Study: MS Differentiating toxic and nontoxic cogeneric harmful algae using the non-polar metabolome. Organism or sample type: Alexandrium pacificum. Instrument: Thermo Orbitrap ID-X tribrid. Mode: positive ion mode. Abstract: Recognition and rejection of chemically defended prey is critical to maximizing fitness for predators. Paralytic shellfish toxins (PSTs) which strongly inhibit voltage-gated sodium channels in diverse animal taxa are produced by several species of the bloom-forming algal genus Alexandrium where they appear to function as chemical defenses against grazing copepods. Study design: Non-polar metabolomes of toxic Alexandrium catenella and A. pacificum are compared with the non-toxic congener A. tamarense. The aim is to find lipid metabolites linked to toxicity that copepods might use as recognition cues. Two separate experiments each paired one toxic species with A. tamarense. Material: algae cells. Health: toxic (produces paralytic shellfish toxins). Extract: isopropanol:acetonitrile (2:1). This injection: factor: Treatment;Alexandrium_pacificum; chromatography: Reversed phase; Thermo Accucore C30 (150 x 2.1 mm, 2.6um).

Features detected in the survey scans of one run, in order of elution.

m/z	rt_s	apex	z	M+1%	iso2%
200.276	232	6.2e5	-	-	-
173.449	232	2.2e6	-	-	-
602.478	233	3.0e6	-	-	-
764.544	233	2.2e6	-	-	-
643.472	233	2.2e6	-	-	-
644.476	233	1.5e6	-	-	-
1471.068	233	7.2e5	-	-	-
1481.069	234	4.2e6	1	80	49
333.242	234	3.4e6	1	22	-
744.599	234	2.3e6	1	44	-
928.636	234	1.6e6	1	36	-
396.420	234	1.3e6	1	29	-
385.274	234	1.2e6	-	-	-
728.567	234	7.9e5	-	-	-
622.504	234	2.8e6	1	24	-
1343.940	234	2.8e6	1	89	45
768.578	234	2.7e6	1	60	-
726.531	234	1.0e6	-	-	-
666.509	234	9.8e5	-	-	-
783.597	234	8.4e5	-	-	-
738.507	234	6.0e5	1	36	-
745.502	234	5.6e5	-	-	-
349.237	235	1.9e6	1	27	-
573.488	235	9.4e5	-	-	-
628.463	235	6.3e5	-	-	-
652.494	235	5.7e5	-	-	-
852.677	236	1.2e6	1	44	-
699.439	236	1.1e6	1	59	-
546.473	236	7.7e5	-	-	-
676.493	236	6.4e5	-	-	-
940.688	236	5.9e5	-	-	-
588.499	236	2.5e6	1	39	9
570.488	236	6.9e5	1	53	-
765.539	237	1.2e6	1	34	-
644.546	237	7.8e5	-	-	-
858.645	237	6.6e5	-	-	-
718.541	237	6.2e5	-	-	-
768.562	237	2.2e6	1	45	14
624.499	237	1.2e6	1	36	-
816.635	237	1.2e6	1	53	17
635.503	237	6.7e5	1	32	-
982.646	238	3.4e6	1	58	20
488.431	238	2.5e6	1	34	-
644.492	238	2.2e6	1	48	-
839.528	238	1.7e6	1	40	14
728.604	238	1.4e6	1	58	-
383.331	238	1.1e6	1	28	-
798.646	238	8.3e5	1	55	-
862.604	238	6.6e5	1	43	-
678.567	238	6.4e5	-	-	-
516.462	238	4.3e6	1	28	4
471.404	238	2.8e6	1	37	-
558.509	238	1.0e6	1	29	-
493.386	238	9.2e5	1	27	-
1085.921	238	6.0e5	1	65	-
706.598	238	5.8e5	1	50	-
650.536	239	1.1e6	1	41	-
661.519	239	5.7e5	1	48	-
752.567	239	4.4e6	1	48	12
627.460	239	1.5e6	-	-	-
895.844	239	1.4e6	1	64	-
471.508	239	1.1e6	-	-	-
624.520	239	7.3e5	1	36	-
470.504	240	4.0e6	1	35	6
469.484	240	1.7e6	-	-	-
522.597	240	9.4e5	1	39	-
1083.904	240	6.7e5	1	76	-
682.541	241	2.8e6	-	-	-
794.578	241	2.0e6	1	54	18
498.536	241	1.8e6	1	34	-
936.991	241	1.7e6	1	49	17
871.868	241	6.2e5	1	57	-
1061.922	241	1.8e6	1	75	30
447.429	241	1.7e6	1	29	-
1007.873	241	1.4e6	1	60	33
882.615	241	1.3e6	1	48	19
656.525	241	1.3e6	-	-	-
860.588	241	8.5e5	1	57	-
714.507	241	7.5e5	1	35	-
690.530	241	7.2e5	1	34	-
1274.325	241	7.0e5	1	80	42
799.533	241	6.0e5	-	-	-
633.449	242	3.2e6	1	41	6
633.507	242	2.6e6	1	30	17
575.503	242	2.0e6	1	27	8
985.891	242	1.9e6	1	67	35
660.519	242	1.4e6	1	52	-
653.475	242	1.4e6	1	48	10
1143.877	242	1.2e6	1	72	46
637.483	242	1.2e6	1	58	-
822.586	242	1.1e6	-	-	-
1035.906	242	8.5e5	1	96	30
1219.909	242	8.5e5	1	92	57
650.514	242	7.3e5	-	-	-
593.456	242	6.0e5	1	31	-
744.562	242	2.4e6	1	20	-
656.582	242	2.4e6	1	52	11
561.451	242	2.1e6	1	38	8
815.724	242	1.8e6	1	49	15
842.651	242	1.2e6	1	84	-
